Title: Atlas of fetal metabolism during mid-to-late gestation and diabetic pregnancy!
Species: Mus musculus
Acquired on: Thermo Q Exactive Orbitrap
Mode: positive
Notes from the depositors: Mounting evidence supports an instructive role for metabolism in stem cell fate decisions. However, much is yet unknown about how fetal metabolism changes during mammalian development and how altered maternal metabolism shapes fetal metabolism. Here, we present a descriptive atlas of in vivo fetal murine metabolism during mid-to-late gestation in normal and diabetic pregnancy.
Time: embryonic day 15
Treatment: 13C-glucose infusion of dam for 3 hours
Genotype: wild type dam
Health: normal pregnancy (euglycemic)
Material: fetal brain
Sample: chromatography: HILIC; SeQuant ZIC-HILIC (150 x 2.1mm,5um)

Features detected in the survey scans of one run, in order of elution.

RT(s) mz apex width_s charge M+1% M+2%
94 452.320 3.6e5 17 - - -
94 482.403 3.4e5 21 - - -
94 438.377 3.4e5 24 - - -
94 384.770 3.4e5 24 2 62 -
94 140.885 3.4e5 24 - - -
94 746.565 3.3e5 17 - - -
94 568.581 2.9e5 18 - - -
94 350.325 2.9e5 26 - - -
94 199.168 2.8e5 29 - - -
94 212.200 2.6e5 29 - - -
94 364.340 2.6e5 17 - - -
94 444.330 2.6e5 26 - - -
94 488.356 2.4e5 24 - - -
94 347.289 2.4e5 24 - - -
94 390.319 2.3e5 12 - - -
94 400.304 2.3e5 26 - - -
97 282.278 3.8e8 32 1 20 2
97 563.548 1.6e8 24 1 40 -
97 280.262 1.0e8 27 1 20 2
97 561.533 3.7e7 24 1 41 -
97 537.533 2.4e7 27 1 38 6
97 256.262 2.3e7 29 1 17 -
97 299.304 2.0e7 32 1 20 2
97 565.563 1.8e7 29 1 37 8
97 297.289 1.3e7 27 1 19 -
97 298.273 3.8e6 24 1 18 -
97 263.236 3.8e6 27 1 19 -
97 559.517 3.1e6 24 1 38 -
97 535.517 2.9e6 27 1 40 -
97 404.218 1.3e6 27 1 21 17
97 245.225 7.0e5 29 - - -
97 70.569 6.5e5 32 - - -
97 325.320 6.1e5 32 - - -
97 703.571 5.9e5 29 1 33 -
97 247.241 5.7e5 27 - - -
97 243.182 4.4e5 29 2 37 -
97 184.169 3.2e5 27 - - -
97 302.244 2.9e5 45 - - -
97 71.085 2.8e5 24 - - -
97 142.122 2.5e5 41 - - -
97 83.085 2.4e5 24 - - -
100 404.205 4.5e6 24 1 27 5
100 278.247 3.3e6 27 1 19 17
100 282.328 2.6e6 29 1 19 -
100 509.502 1.6e6 24 1 39 -
100 294.241 1.5e6 27 1 19 -
100 387.178 1.4e6 21 1 26 -
100 387.191 1.2e6 27 1 15 -
100 282.407 1.2e6 24 1 25 -
100 316.319 7.5e5 27 1 19 -
100 282.303 7.2e5 29 - - -
100 280.312 6.9e5 27 1 20 -
100 282.215 6.8e5 24 - - -
100 540.553 5.8e5 27 - - -
100 563.414 4.8e5 21 - - -
100 282.345 4.7e5 21 - - -
100 270.241 4.5e5 15 - - -
100 563.200 4.5e5 24 - - -
100 91.286 3.2e5 21 - - -
100 668.461 2.8e5 21 - - -
100 403.173 2.8e5 18 - - -
100 295.273 2.8e5 24 - - -
100 228.195 2.7e5 36 - - -
103 296.257 2.7e6 24 1 25 -
103 316.283 2.4e6 21 1 19 -
103 228.231 1.7e6 30 1 20 -
103 524.369 1.6e6 24 1 25 -
103 314.267 1.5e6 21 1 21 -
103 511.518 1.2e6 27 1 39 -
103 200.200 1.1e6 24 1 17 -
103 282.243 8.8e5 29 - - -
103 282.308 8.7e5 29 - - -
103 481.471 6.8e5 24 1 34 -
103 310.236 5.0e5 21 - - -
103 419.168 4.3e5 21 - - -
103 328.247 3.5e5 18 - - -
103 280.389 3.5e5 24 - - -
103 283.156 3.1e5 24 - - -
103 454.291 2.9e5 18 - - -
103 420.200 2.8e5 24 - - -
103 280.228 2.8e5 29 - - -
103 219.186 2.5e5 15 - - -
103 283.116 2.5e5 24 - - -
103 308.220 2.3e5 24 - - -
103 563.450 2.3e5 27 - - -
103 563.634 2.3e5 24 - - -
106 258.278 7.4e6 21 1 16 1
106 163.132 3.1e6 15 1 9 -
106 288.288 2.7e6 24 1 20 -
106 180.159 8.8e5 18 - - -
106 312.252 7.6e5 24 1 17 -
106 282.322 5.9e5 26 - - -
106 292.226 5.6e5 24 - - -
106 330.262 4.7e5 18 - - -
106 283.232 4.2e5 32 - - -
106 227.163 3.9e5 15 - - -
106 292.239 3.8e5 21 - - -
106 469.173 3.8e5 9 - - -
106 273.289 3.5e5 29 - - -
106 400.340 3.3e5 24 - - -
106 544.337 3.3e5 18 - - -
106 482.322 3.0e5 21 - - -
106 436.195 3.0e5 18 - - -
106 172.169 2.3e5 21 - - -
109 230.247 1.8e7 18 1 15 -
109 496.337 5.4e6 24 1 27 6
109 522.353 8.2e5 27 1 36 -
109 186.148 5.9e5 15 - - -
109 264.208 5.5e5 18 - - -
109 494.322 5.3e5 18 - - -
109 212.164 5.2e5 21 - - -
109 276.231 4.9e5 21 - - -
109 468.306 3.5e5 18 - - -
109 244.190 2.5e5 15 - - -
109 388.252 2.5e5 12 - - -
109 272.257 2.3e5 21 - - -
112 241.190 5.2e6 15 1 14 -
112 172.132 1.6e6 24 1 8 -
112 282.149 9.3e5 27 - - -
115 135.101 1.8e6 12 - - -
115 229.190 1.7e6 12 1 14 -
115 300.200 9.1e5 12 - - -
115 190.143 5.4e5 12 - - -
115 152.128 4.8e5 21 - - -
115 302.195 4.5e5 9 - - -
115 170.153 4.3e5 18 - - -
115 165.112 3.0e5 12 - - -
118 192.159 8.0e7 12 1 10 -
118 256.130 2.0e6 12 - - -
118 256.174 1.3e6 12 - - -
118 174.148 1.3e6 15 1 9 -
118 239.148 8.1e5 9 - - -
118 143.106 6.7e5 15 - - -
118 215.175 6.6e5 12 - - -
118 185.116 5.5e5 18 - - -
118 167.106 5.4e5 15 - - -
118 327.335 3.7e5 61 - - -
118 88.075 2.4e5 9 - - -
121 201.159 3.0e7 12 - - -
121 184.133 2.2e6 15 - - -
121 247.165 1.7e6 12 1 12 -
121 195.122 6.1e5 12 - - -
121 156.138 5.5e5 15 - - -
121 160.133 4.3e5 19 - - -
121 202.143 3.9e5 12 - - -
121 310.221 2.6e5 12 - - -
121 138.127 2.6e5 12 - - -
121 212.148 2.4e5 12 - - -
124 171.112 2.0e6 253 1 9 -
124 282.222 8.0e5 30 - - -
124 304.259 7.4e5 45 - - -
124 114.091 3.9e5 25 - - -
127 104.071 1.3e6 160 - - -
127 385.341 5.1e5 31 1 22 -
127 342.310 3.4e5 67 1 22 -
127 313.320 3.3e5 40 1 22 -
127 190.107 3.1e5 239 - - -
130 188.127 3.4e5 57 - - -
133 198.052 1.8e6 22 1 5 -
133 181.025 9.7e5 22 1 6 -
133 192.068 3.0e5 51 - - -
133 222.052 2.5e5 25 - - -
140 298.095 2.9e6 35 1 14 4
146 148.042 1.1e6 45 1 6 5
153 123.055 6.0e6 29 1 6 -
153 144.982 3.9e5 36 - - -
159 246.169 3.1e5 52 1 11 -
162 153.065 1.1e6 33 1 7 -
165 146.026 4.3e5 45 1 7 5
172 234.076 8.5e5 179 - - -
178 168.065 5.7e5 33 1 7 -
182 232.153 2.3e6 52 1 20 -
182 234.160 9.2e5 52 1 13 11
201 242.099 1.5e6 45 1 9 1
204 220.117 1.5e7 55 1 10 1
204 268.103 7.7e5 42 1 13 3
204 134.027 3.0e5 39 1 5 -
208 202.107 2.5e5 58 1 9 -
211 323.180 2.5e5 52 - - -
214 258.107 3.7e5 41 1 11 -
220 132.065 9.6e5 45 1 8 7
220 239.138 4.9e5 165 - - -
224 136.061 1.4e6 22 1 6 -
224 218.138 8.8e5 45 1 26 8
224 168.032 2.7e5 32 1 6 8
233 114.066 5.8e6 35 1 5 1
239 166.086 2.6e7 22 1 10 -
239 120.081 3.0e6 25 1 8 -
239 158.117 1.8e6 38 1 9 -
239 377.172 4.2e5 22 1 19 5
239 226.081 3.0e5 35 1 12 -
239 114.055 2.3e5 16 1 11 13
246 166.072 6.5e5 41 1 8 -
246 241.153 4.6e5 111 1 13 -
246 298.113 4.2e5 35 1 13 -
252 137.080 7.5e5 16 1 5 -
252 154.107 2.5e5 23 - - -
259 88.076 7.3e5 16 1 4 -
262 137.045 1.5e6 22 1 6 -
262 228.097 5.8e5 35 1 10 2
262 262.164 3.6e5 39 1 14 -
265 219.096 7.1e5 32 - - -
265 112.050 4.5e5 38 1 5 -
265 343.188 4.2e5 57 1 13 -
265 268.139 4.0e5 32 1 15 -
265 132.084 3.2e5 13 - - -
268 144.101 5.5e6 35 1 7 -
268 162.075 2.2e6 29 - - -
268 209.091 1.2e6 25 1 11 -
268 163.079 4.9e5 29 - - -
268 217.067 4.5e5 35 1 8 -
268 164.082 4.4e5 29 - - -
271 204.156 4.6e5 22 1 15 -
271 76.076 4.3e5 29 1 4 -
271 132.118 2.6e5 45 - - -
275 204.152 5.5e5 32 1 16 -
275 204.088 5.1e5 13 1 19 9
275 204.132 5.0e5 32 1 17 22
275 241.078 2.5e5 32 1 21 20
275 370.232 2.3e5 42 1 21 -
278 204.122 7.3e7 32 1 16 28
278 121.072 4.1e6 29 1 6 -
278 132.061 2.7e5 35 - - -
281 132.101 3.0e7 45 1 0 1
281 133.105 2.2e6 32 1 3 -
281 86.097 1.1e6 41 1 6 -
281 204.091 6.1e5 32 1 16 27
281 204.112 5.5e5 32 1 9 29
281 204.201 4.4e5 22 1 15 25
284 118.086 4.9e7 12 - - -
284 204.114 4.2e5 32 1 12 16
284 132.085 3.3e5 19 1 6 -
284 204.197 3.0e5 19 1 14 -
287 104.071 9.7e5 19 - - -
287 118.119 3.4e5 29 - - -
290 189.086 7.0e5 32 1 13 13
290 118.071 6.1e5 28 1 4 -
290 118.099 5.0e5 13 1 7 16
290 118.083 3.6e5 25 - - -
290 118.081 3.5e5 22 - - -
290 213.122 2.8e5 76 - - -
290 150.037 2.3e5 16 - - -
294 118.086 5.8e7 22 1 0 -
294 150.058 2.4e7 32 1 0 5
294 119.089 3.2e6 29 1 2 -
294 133.031 1.7e6 25 1 6 5
294 151.061 1.5e6 25 1 2 5
294 361.144 3.3e5 35 1 17 -
294 104.053 3.0e5 25 - - -
297 248.148 1.1e6 32 1 17 28
297 118.100 6.9e5 22 1 5 -
297 118.052 6.0e5 19 1 4 -
297 227.078 4.8e5 16 - - -
297 118.090 3.0e5 28 - - -
303 205.096 8.4e6 28 1 13 1
303 409.185 4.6e5 19 1 21 -
303 118.099 3.8e5 16 1 9 -
303 146.059 2.4e5 25 - - -
307 188.070 3.0e6 28 1 12 -
307 416.183 5.0e5 25 1 18 -
307 148.060 4.7e5 32 1 7 -
307 118.053 2.6e5 12 - - -
309 350.101 1.2e6 19 1 11 4
309 194.084 5.3e5 302 - - -
313 138.054 8.9e6 28 1 8 -
313 405.140 1.6e6 19 1 16 3
313 332.145 8.6e5 19 1 10 -
313 315.157 3.6e5 38 1 10 4
313 157.060 3.3e5 25 - - -
316 201.051 8.1e6 25 1 5 1
316 304.114 9.2e5 19 1 11 -
316 423.077 7.1e5 25 1 13 -
316 401.095 6.9e5 19 1 11 -
316 218.078 4.9e5 25 1 4 -
316 434.120 4.2e5 28 1 15 8
319 223.033 1.2e6 28 1 6 -
319 134.117 6.6e5 31 1 6 -
319 194.047 3.9e5 25 1 10 -
322 348.140 2.5e5 16 1 13 -
325 148.096 2.3e6 25 1 6 -
325 104.071 2.3e6 50 1 4 -
325 318.130 1.8e6 16 1 9 2
325 244.092 1.0e6 25 1 8 -
325 175.071 3.7e5 22 1 9 6
325 222.096 2.9e5 28 1 8 -
328 330.130 9.9e5 13 1 11 -
328 72.081 6.3e5 13 1 6 -
328 329.172 4.0e5 25 1 11 -
332 130.102 2.5e5 25 - - -
332 84.081 2.4e5 13 - - -
335 282.118 8.1e5 25 1 12 -
338 130.086 2.5e7 22 1 0 1
338 131.089 2.0e6 22 1 3 -
338 341.172 1.1e6 22 1 16 4
338 173.091 4.1e5 25 1 9 -
338 267.057 2.8e5 25 1 10 -
341 170.092 4.2e6 28 1 8 -
344 70.066 3.4e5 10 - - -
347 116.070 1.0e8 10 1 10 -
347 245.148 2.4e5 19 1 18 -
350 116.037 1.2e6 25 - - -
350 116.105 4.1e5 19 - - -
354 116.056 1.6e6 13 1 9 9
354 116.103 1.2e6 19 1 6 6
354 133.060 1.0e6 25 1 5 -
354 117.068 7.1e5 28 - - -
354 189.122 3.8e5 25 1 11 13
354 248.123 3.7e5 22 1 12 -
354 115.050 3.1e5 28 - - -
357 116.070 2.0e8 16 1 10 6
357 231.133 3.9e6 25 1 18 11
357 119.080 2.7e6 28 1 3 3
357 70.066 1.3e6 19 1 11 6
357 120.084 8.9e5 25 1 11 -
357 138.052 7.1e5 22 - - -
357 272.078 2.3e5 22 - - -
360 116.067 3.3e6 22 1 9 27
360 116.057 2.5e6 19 1 10 6
360 327.157 2.3e6 34 1 15 6
360 116.085 2.0e6 28 1 6 3
360 116.066 1.9e6 19 1 15 8
360 116.062 7.2e5 16 1 10 20
360 116.064 6.4e5 19 1 11 23
360 116.054 5.8e5 16 1 10 26
360 116.087 5.8e5 40 - - -
360 116.063 5.4e5 25 1 13 28
360 136.075 3.7e5 22 - - -
360 165.054 3.0e5 28 - - -
363 182.080 4.2e6 28 1 9 -
363 116.079 6.4e5 28 - - -
366 116.038 1.0e6 28 1 6 7
366 161.091 4.6e5 28 - - -
369 116.070 1.5e8 15 1 0 -
369 146.117 1.3e6 9 - - -
369 146.080 1.0e6 25 1 7 -
369 166.052 8.7e5 22 1 5 5
369 143.081 8.6e5 25 1 8 -
369 162.132 4.2e5 12 - - -
372 116.104 5.2e5 22 - - -
372 162.125 3.2e5 12 - - -
372 162.097 3.1e5 15 - - -
372 160.125 2.5e5 18 - - -
375 122.081 2.8e6 9 1 4 -
375 162.106 8.2e5 25 - - -
375 162.167 6.9e5 12 1 8 -
375 162.103 4.2e5 25 - - -
375 333.167 3.8e5 25 1 14 -
375 162.122 3.2e5 21 - - -
375 160.156 3.2e5 18 - - -
378 162.112 1.6e8 25 1 8 1
378 160.133 3.8e7 25 1 9 3
378 385.127 2.0e6 22 1 18 4
378 163.109 5.9e5 25 1 7 13
378 197.089 5.4e5 21 - - -
378 203.138 3.1e5 25 1 11 -
381 175.107 9.1e6 25 1 7 1
381 146.117 3.3e6 19 1 8 -
381 162.121 3.6e5 16 - - -
381 162.082 3.4e5 19 - - -
381 162.098 3.3e5 21 - - -
384 122.081 2.0e6 19 - - -
384 247.057 6.7e5 19 1 8 -
384 162.165 3.8e5 16 - - -
384 162.055 3.5e5 25 1 16 -
384 596.214 2.3e5 22 1 31 -
388 104.071 2.9e6 38 1 4 -
388 259.091 2.4e5 19 1 10 -
391 284.133 6.5e5 22 1 11 24
391 203.052 3.2e5 19 1 22 14
394 118.086 1.5e6 68 - - -
394 322.105 8.2e5 19 1 13 4
394 315.157 3.3e5 38 1 14 -
397 349.116 3.8e6 22 1 13 3
397 229.117 1.6e6 47 1 11 -
397 134.081 1.2e6 13 - - -
401 252.107 8.8e5 22 - - -
401 282.117 7.8e5 22 1 26 12
401 274.088 4.0e5 22 - - -
401 258.127 4.0e5 22 1 13 8
401 288.137 3.0e5 22 - - -
401 255.117 2.9e5 22 1 26 24
401 253.110 2.7e5 22 - - -
404 102.055 3.2e6 10 1 6 1
404 205.067 5.9e5 25 1 13 7
404 304.099 3.4e5 19 1 24 12
404 120.030 3.0e5 10 - - -
404 406.130 2.5e5 22 1 16 -
407 212.094 2.7e7 44 1 8 5
407 191.102 2.4e6 22 1 8 -
407 74.060 1.4e6 12 1 4 -
407 120.050 8.2e5 12 1 4 -
407 120.079 7.5e5 12 - - -
407 148.096 7.5e5 25 1 6 -
407 120.060 4.7e5 12 - - -
407 142.047 4.0e5 19 - - -
407 310.111 2.6e5 22 1 15 -
410 120.065 7.4e7 19 1 0 1
410 102.055 4.3e6 16 1 4 1
410 121.069 3.3e6 19 1 2 -
410 331.152 9.1e5 22 1 13 5
